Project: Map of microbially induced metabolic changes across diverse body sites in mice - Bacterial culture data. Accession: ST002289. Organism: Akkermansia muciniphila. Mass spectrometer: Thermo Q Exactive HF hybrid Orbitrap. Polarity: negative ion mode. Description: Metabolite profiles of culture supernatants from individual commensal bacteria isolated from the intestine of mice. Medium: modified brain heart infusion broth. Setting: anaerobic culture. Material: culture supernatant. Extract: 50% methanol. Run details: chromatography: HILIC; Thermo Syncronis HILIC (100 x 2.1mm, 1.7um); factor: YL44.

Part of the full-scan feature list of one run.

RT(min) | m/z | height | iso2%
4.78 | 344.108 | 3.9e4 | -
4.78 | 422.170 | 3.7e4 | -
4.78 | 295.946 | 3.0e4 | -
4.78 | 190.071 | 2.9e4 | -
4.78 | 347.045 | 2.6e4 | -
4.78 | 85.012 | 2.3e4 | -
4.78 | 170.023 | 1.8e4 | -
4.78 | 245.113 | 1.6e4 | -
4.78 | 217.930 | 1.4e4 | -
4.78 | 185.970 | 1.3e4 | -
4.78 | 455.249 | 1.3e4 | -
4.78 | 202.907 | 1.2e4 | -
4.78 | 107.036 | 1.0e4 | -
4.78 | 83.930 | 9.6e3 | -
4.79 | 180.878 | 2.3e4 | -
4.79 | 306.967 | 2.3e4 | -
4.79 | 314.991 | 1.7e4 | -
4.79 | 366.107 | 1.6e4 | -
4.79 | 201.967 | 1.1e4 | -
4.79 | 280.925 | 9.8e3 | -
4.80 | 312.975 | 1.5e4 | -
4.81 | 240.048 | 3.9e4 | -
4.81 | 229.959 | 3.0e4 | -
4.81 | 128.023 | 2.8e4 | -
4.81 | 290.954 | 2.6e4 | -
4.81 | 358.142 | 2.0e4 | -
4.81 | 373.123 | 1.8e4 | -
4.81 | 243.134 | 1.7e4 | -
4.81 | 378.983 | 1.1e4 | -
4.81 | 381.084 | 1.0e4 | -
4.82 | 110.975 | 8.8e4 | -
4.82 | 256.118 | 5.1e4 | -
4.82 | 338.170 | 4.6e4 | -
4.82 | 264.009 | 1.8e4 | -
4.82 | 183.969 | 1.1e4 | -
4.82 | 212.001 | 9.6e3 | -
4.82 | 68.995 | 9.4e3 | -
4.83 | 388.186 | 4.6e4 | -
4.83 | 119.946 | 1.8e4 | -
4.83 | 313.879 | 1.4e4 | -
4.83 | 201.905 | 9.5e3 | -
4.84 | 144.991 | 2.2e4 | -
4.85 | 222.829 | 6.4e4 | -
4.85 | 226.823 | 1.6e4 | -
4.85 | 248.843 | 1.5e4 | -
4.85 | 309.042 | 1.4e4 | -
4.85 | 308.076 | 9.2e3 | -
4.86 | 347.093 | 8.3e4 | -
4.86 | 244.849 | 5.4e4 | -
4.86 | 224.826 | 5.0e4 | -
4.86 | 101.980 | 4.2e4 | -
4.86 | 129.975 | 4.0e4 | -
4.86 | 193.815 | 3.8e4 | -
4.86 | 369.114 | 3.6e4 | -
4.86 | 130.014 | 3.6e4 | -
4.86 | 207.918 | 3.3e4 | -
4.86 | 248.920 | 2.3e4 | -
4.86 | 441.197 | 2.3e4 | -
4.86 | 161.913 | 2.1e4 | -
4.86 | 267.855 | 1.9e4 | -
4.86 | 244.949 | 1.3e4 | -
4.86 | 196.810 | 1.3e4 | -
4.86 | 427.196 | 1.2e4 | -
4.86 | 269.853 | 1.0e4 | -
4.87 | 375.150 | 6.4e4 | -
4.87 | 246.846 | 4.8e4 | -
4.87 | 195.811 | 4.1e4 | -
4.87 | 187.071 | 3.5e4 | -
4.87 | 184.072 | 2.5e4 | -
4.87 | 222.810 | 2.4e4 | -
4.87 | 387.139 | 1.9e4 | -
4.87 | 163.928 | 1.1e4 | -
4.87 | 278.069 | 9.9e3 | -
4.87 | 168.986 | 9.7e3 | -
4.87 | 214.879 | 9.3e3 | -
4.87 | 287.745 | 9.3e3 | -
4.87 | 162.041 | 9.2e3 | -
4.89 | 220.813 | 8.0e4 | -
4.89 | 185.949 | 3.4e4 | -
4.89 | 332.112 | 1.2e4 | -
4.89 | 278.061 | 1.0e4 | -
4.90 | 187.860 | 1.3e4 | -
4.90 | 174.001 | 1.0e4 | -
4.90 | 68.995 | 9.4e3 | -
4.91 | 218.816 | 8.4e4 | -
4.91 | 185.056 | 4.9e4 | -
4.91 | 287.993 | 2.2e4 | -
4.91 | 200.017 | 1.9e4 | -
4.92 | 295.102 | 5.7e4 | -
4.92 | 266.063 | 5.5e4 | -
4.92 | 197.056 | 2.2e4 | -
4.92 | 160.007 | 2.0e4 | -
4.92 | 262.969 | 1.6e4 | -
4.92 | 328.150 | 1.5e4 | -
4.92 | 366.090 | 1.5e4 | -
4.92 | 285.144 | 1.4e4 | -
4.92 | 322.064 | 1.2e4 | -
4.92 | 344.006 | 1.1e4 | -
4.93 | 260.969 | 4.9e4 | -
4.93 | 400.145 | 2.9e4 | -
4.93 | 283.053 | 2.6e4 | -
4.93 | 155.032 | 2.1e4 | -
4.93 | 300.082 | 1.9e4 | -
4.93 | 253.068 | 1.9e4 | -
4.93 | 172.998 | 1.6e4 | -
4.93 | 127.051 | 1.6e4 | -
4.93 | 198.807 | 1.5e4 | -
4.93 | 315.987 | 1.3e4 | -
4.93 | 397.207 | 1.1e4 | -
4.93 | 229.938 | 9.5e3 | -
4.94 | 305.068 | 5.3e4 | -
4.94 | 157.870 | 4.3e4 | -
4.94 | 404.181 | 3.5e4 | -
4.94 | 600.247 | 3.0e4 | -
4.94 | 227.053 | 1.4e4 | -
4.94 | 413.181 | 1.3e4 | -
4.94 | 199.000 | 1.2e4 | -
4.95 | 125.046 | 1.9e4 | -
4.95 | 317.134 | 1.5e4 | -
4.95 | 297.069 | 1.3e4 | -
4.95 | 117.030 | 1.2e4 | -
4.95 | 340.150 | 1.1e4 | -
4.97 | 74.024 | 3.0e4 | -
4.98 | 271.129 | 4.7e4 | -
4.98 | 406.142 | 3.6e4 | -
4.98 | 383.119 | 3.6e4 | -
4.98 | 345.129 | 2.2e4 | -
4.98 | 508.275 | 1.8e4 | -
4.98 | 270.909 | 1.6e4 | -
4.98 | 98.024 | 1.6e4 | -
4.98 | 272.906 | 9.7e3 | -
4.99 | 396.114 | 7.4e4 | -
4.99 | 352.088 | 7.0e4 | -
4.99 | 303.049 | 6.2e4 | 29
4.99 | 116.035 | 5.0e4 | -
4.99 | 135.031 | 2.9e4 | -
4.99 | 745.354 | 2.8e4 | -
4.99 | 330.068 | 2.8e4 | -
4.99 | 268.069 | 2.2e4 | -
4.99 | 535.152 | 1.8e4 | -
4.99 | 418.096 | 1.5e4 | -
4.99 | 414.125 | 1.5e4 | -
4.99 | 552.178 | 1.3e4 | -
4.99 | 461.181 | 9.3e3 | -
5.00 | 335.059 | 9.2e4 | -
5.00 | 255.821 | 7.6e4 | -
5.00 | 214.032 | 3.1e4 | -
5.00 | 348.131 | 2.9e4 | -
5.00 | 397.171 | 1.9e4 | -
5.00 | 413.002 | 1.8e4 | -
5.00 | 357.103 | 1.1e4 | -
5.00 | 415.002 | 1.1e4 | -
5.00 | 374.070 | 1.1e4 | -
5.00 | 350.128 | 9.4e3 | -
5.01 | 241.082 | 7.6e4 | -
5.01 | 257.818 | 6.5e4 | -
5.01 | 373.123 | 5.1e4 | -
5.01 | 319.095 | 3.4e4 | -
5.01 | 456.179 | 2.7e4 | -
5.01 | 245.969 | 1.3e4 | -
5.01 | 351.033 | 1.0e4 | -
5.01 | 325.030 | 9.6e3 | -
5.01 | 440.067 | 9.4e3 | -
5.03 | 223.071 | 5.7e4 | -
5.03 | 132.030 | 4.4e4 | -
5.03 | 180.066 | 4.0e4 | -
5.03 | 246.061 | 3.6e4 | -
5.03 | 259.815 | 2.1e4 | -
5.03 | 278.827 | 1.6e4 | -
5.03 | 324.932 | 1.3e4 | -
5.03 | 226.082 | 1.2e4 | -
5.03 | 275.087 | 1.2e4 | -
5.04 | 159.869 | 3.2e4 | -
5.04 | 175.957 | 1.1e4 | -
5.05 | 336.118 | 8.3e4 | -
5.05 | 326.090 | 2.0e4 | -
5.05 | 411.223 | 1.7e4 | -
5.05 | 375.129 | 1.4e4 | -
5.05 | 242.102 | 1.2e4 | -
5.05 | 322.935 | 1.2e4 | -
5.05 | 383.155 | 1.1e4 | -
5.05 | 353.108 | 1.0e4 | -
5.05 | 419.155 | 1.0e4 | -
5.06 | 283.067 | 8.5e4 | -
5.06 | 118.924 | 4.9e4 | -
5.06 | 334.116 | 2.0e4 | -
5.06 | 234.112 | 1.9e4 | -
5.06 | 361.135 | 1.3e4 | -
5.08 | 346.139 | 4.0e4 | -
5.08 | 381.084 | 2.0e4 | -
5.08 | 230.066 | 1.9e4 | -
5.08 | 209.066 | 1.9e4 | -
5.08 | 230.012 | 1.1e4 | -
5.09 | 159.869 | 4.1e4 | -
5.09 | 187.024 | 3.9e4 | -
5.09 | 185.949 | 3.3e4 | -
5.09 | 582.312 | 1.2e4 | -
5.09 | 249.152 | 1.1e4 | -
5.09 | 201.039 | 1.1e4 | -
5.10 | 184.072 | 9.3e4 | -
5.10 | 228.098 | 8.1e4 | -
5.10 | 102.948 | 7.5e4 | -
5.10 | 84.990 | 6.2e4 | -
5.10 | 266.087 | 2.5e4 | -
5.10 | 455.213 | 2.3e4 | -
5.10 | 397.207 | 1.7e4 | -
5.10 | 201.087 | 1.3e4 | -
5.10 | 283.077 | 9.8e3 | -
5.10 | 91.028 | 9.2e3 | -
5.12 | 495.262 | 2.7e4 | -
5.12 | 256.058 | 1.0e4 | -
5.12 | 190.842 | 1.0e4 | -
5.13 | 174.040 | 2.9e4 | -
5.14 | 159.029 | 4.8e4 | -
5.14 | 218.066 | 4.5e4 | -
5.14 | 167.836 | 4.4e4 | -
5.14 | 169.834 | 1.6e4 | -
5.14 | 171.831 | 1.4e4 | -
5.14 | 220.027 | 1.1e4 | -
5.14 | 112.040 | 9.9e3 | -
5.15 | 343.089 | 6.7e4 | -
5.15 | 169.833 | 4.0e4 | -
5.15 | 360.118 | 3.6e4 | -
5.15 | 390.165 | 2.9e4 | -
5.15 | 311.079 | 2.8e4 | -
5.15 | 445.153 | 2.6e4 | -
5.15 | 338.098 | 1.9e4 | -
5.15 | 441.233 | 1.4e4 | -
5.15 | 115.020 | 1.3e4 | -
5.15 | 324.155 | 1.2e4 | -
5.15 | 243.134 | 1.2e4 | -
5.15 | 382.100 | 1.1e4 | -
5.15 | 375.027 | 1.0e4 | -
5.15 | 377.027 | 1.0e4 | -
5.15 | 437.940 | 1.0e4 | -
5.15 | 421.032 | 9.7e3 | -
5.15 | 560.208 | 9.4e3 | -
5.17 | 136.862 | 6.4e4 | -
5.17 | 562.247 | 3.0e4 | -
5.17 | 260.022 | 2.4e4 | -
5.17 | 200.055 | 2.4e4 | -
5.17 | 171.830 | 1.3e4 | -
5.17 | 217.034 | 9.4e3 | -
5.18 | 142.050 | 3.9e4 | -
5.18 | 290.102 | 1.5e4 | -
5.18 | 535.184 | 1.5e4 | -
5.18 | 176.056 | 1.3e4 | -
5.18 | 530.236 | 1.2e4 | -
5.19 | 257.113 | 4.2e4 | -
5.19 | 318.057 | 1.6e4 | -
5.19 | 290.032 | 9.9e3 | -
5.20 | 344.090 | 7.2e4 | -
5.20 | 295.051 | 5.1e4 | -
5.20 | 519.156 | 4.9e4 | -
5.20 | 322.070 | 4.7e4 | -
5.20 | 386.986 | 2.1e4 | -
5.20 | 421.912 | 1.9e4 | -
5.20 | 419.915 | 1.7e4 | -
5.20 | 404.181 | 1.5e4 | -
5.20 | 260.071 | 1.5e4 | -
5.20 | 297.048 | 1.2e4 | -
5.22 | 358.999 | 2.8e4 | -
5.22 | 284.124 | 2.5e4 | -
5.22 | 439.137 | 2.2e4 | -
5.22 | 260.074 | 2.1e4 | -
5.22 | 544.180 | 2.0e4 | -
5.22 | 360.999 | 2.0e4 | -
5.22 | 405.004 | 1.9e4 | -
5.22 | 317.033 | 1.9e4 | -
5.22 | 366.072 | 1.9e4 | -
5.22 | 343.035 | 1.6e4 | -
5.22 | 388.117 | 1.3e4 | -
5.22 | 362.995 | 1.0e4 | -
5.22 | 215.085 | 1.0e4 | -
5.22 | 353.997 | 1.0e4 | -
5.22 | 285.144 | 9.8e3 | -
5.23 | 157.061 | 4.2e4 | -
5.23 | 483.244 | 1.5e4 | -
5.23 | 455.213 | 1.5e4 | -
5.24 | 374.129 | 1.4e4 | -
5.24 | 455.249 | 1.4e4 | -
5.24 | 182.056 | 1.1e4 | -
5.25 | 185.949 | 3.2e4 | -
5.25 | 188.932 | 3.0e4 | -
5.25 | 185.027 | 1.6e4 | -
5.27 | 342.165 | 6.1e4 | -
5.28 | 231.097 | 6.6e4 | -
5.28 | 310.064 | 2.5e4 | -
5.28 | 222.043 | 2.2e4 | -
5.28 | 278.069 | 9.5e3 | -
5.29 | 272.933 | 1.7e4 | -
5.29 | 240.995 | 1.4e4 | -
5.29 | 383.192 | 1.1e4 | -
5.29 | 310.118 | 9.3e3 | -
5.33 | 160.841 | 7.4e4 | -
5.33 | 164.835 | 2.1e4 | -
5.33 | 266.087 | 1.6e4 | -
5.33 | 356.145 | 1.6e4 | -
5.33 | 263.102 | 1.3e4 | -
5.33 | 256.058 | 1.0e4 | -
5.33 | 150.916 | 9.5e3 | -
5.33 | 183.029 | 9.4e3 | -
5.34 | 90.933 | 9.7e4 | -
5.34 | 194.923 | 8.3e4 | -
5.34 | 346.139 | 8.1e4 | -
5.34 | 162.838 | 7.1e4 | -
5.34 | 441.233 | 6.2e4 | -
5.34 | 404.181 | 3.6e4 | -
5.34 | 92.929 | 3.3e4 | -
5.34 | 284.098 | 2.9e4 | -
5.34 | 254.066 | 2.8e4 | -
5.34 | 226.035 | 2.7e4 | -
5.34 | 390.165 | 2.6e4 | -
5.34 | 164.057 | 1.9e4 | -
5.34 | 338.857 | 1.3e4 | -
5.34 | 240.910 | 1.1e4 | -
5.35 | 218.066 | 5.7e4 | -
5.35 | 356.254 | 3.2e4 | -
5.35 | 136.894 | 2.0e4 | -
5.37 | 260.915 | 3.4e4 | -
5.37 | 277.154 | 3.2e4 | -
5.37 | 151.996 | 1.2e4 | -
5.37 | 148.938 | 1.2e4 | -
5.37 | 432.028 | 1.1e4 | -
5.38 | 148.918 | 8.1e4 | -
5.38 | 438.165 | 5.0e4 | -
5.38 | 625.300 | 3.9e4 | -
5.38 | 469.228 | 3.0e4 | -
5.38 | 305.097 | 2.1e4 | -
5.38 | 262.910 | 1.2e4 | -
5.38 | 104.928 | 1.1e4 | -
5.38 | 196.921 | 1.1e4 | -
5.38 | 227.066 | 1.0e4 | -
5.39 | 217.082 | 1.4e4 | -
5.41 | 273.108 | 6.5e4 | -
5.42 | 196.072 | 3.9e4 | -
5.42 | 199.123 | 2.3e4 | -
5.42 | 250.059 | 1.3e4 | -
5.42 | 415.164 | 1.3e4 | -
5.42 | 282.069 | 1.1e4 | -
5.42 | 372.155 | 9.3e3 | -
5.43 | 111.008 | 4.2e4 | -
5.43 | 463.179 | 2.2e4 | -
5.43 | 291.097 | 1.9e4 | -
5.43 | 595.271 | 1.6e4 | -
5.43 | 260.087 | 1.0e4 | -
5.44 | 262.067 | 7.0e4 | -
5.44 | 200.069 | 5.1e4 | 8
5.44 | 514.192 | 5.0e4 | -
5.44 | 382.100 | 4.7e4 | -
5.44 | 201.820 | 3.7e4 | -
5.44 | 171.040 | 3.5e4 | -
5.44 | 345.092 | 3.0e4 | -
5.44 | 311.085 | 2.2e4 | -
5.44 | 118.050 | 1.8e4 | -
5.44 | 293.993 | 1.3e4 | -
5.44 | 350.090 | 1.3e4 | -
5.44 | 414.161 | 1.2e4 | -
5.44 | 328.113 | 1.2e4 | -
5.44 | 273.001 | 1.0e4 | -
5.44 | 359.912 | 9.4e3 | -
5.45 | 235.048 | 8.9e4 | 29
5.45 | 155.082 | 8.2e4 | -
5.45 | 300.996 | 6.4e4 | 34
5.45 | 484.177 | 6.1e4 | -
5.45 | 421.132 | 5.6e4 | -
5.45 | 257.030 | 4.6e4 | 31
5.45 | 298.996 | 4.4e4 | -
5.45 | 283.032 | 3.9e4 | -
5.45 | 345.001 | 3.8e4 | -
5.45 | 221.053 | 3.6e4 | -
5.45 | 306.069 | 3.1e4 | -
5.45 | 326.983 | 2.7e4 | -
5.45 | 102.933 | 2.4e4 | -
5.45 | 269.038 | 2.3e4 | -
5.45 | 161.056 | 1.9e4 | -
5.45 | 379.134 | 1.7e4 | -
5.45 | 401.129 | 1.7e4 | -
5.45 | 560.233 | 1.3e4 | -
5.45 | 258.054 | 1.2e4 | -
5.45 | 361.909 | 1.2e4 | -
5.45 | 257.818 | 1.1e4 | -
5.45 | 289.040 | 1.0e4 | -
5.45 | 255.821 | 1.0e4 | -
5.47 | 335.046 | 3.0e4 | -
5.47 | 200.128 | 2.3e4 | -
5.47 | 344.144 | 1.5e4 | -
5.47 | 629.265 | 1.4e4 | -
5.47 | 322.978 | 1.2e4 | -
5.47 | 89.040 | 1.0e4 | -
5.48 | 278.997 | 9.1e4 | -
5.48 | 280.995 | 8.8e4 | -
5.48 | 356.127 | 8.1e4 | -
5.48 | 268.752 | 7.2e4 | -
5.48 | 330.111 | 6.3e4 | 19
5.48 | 180.813 | 4.2e4 | -
5.48 | 180.812 | 4.0e4 | -
5.48 | 140.985 | 2.2e4 | -
5.48 | 362.874 | 2.1e4 | -
5.49 | 222.764 | 9.2e4 | -
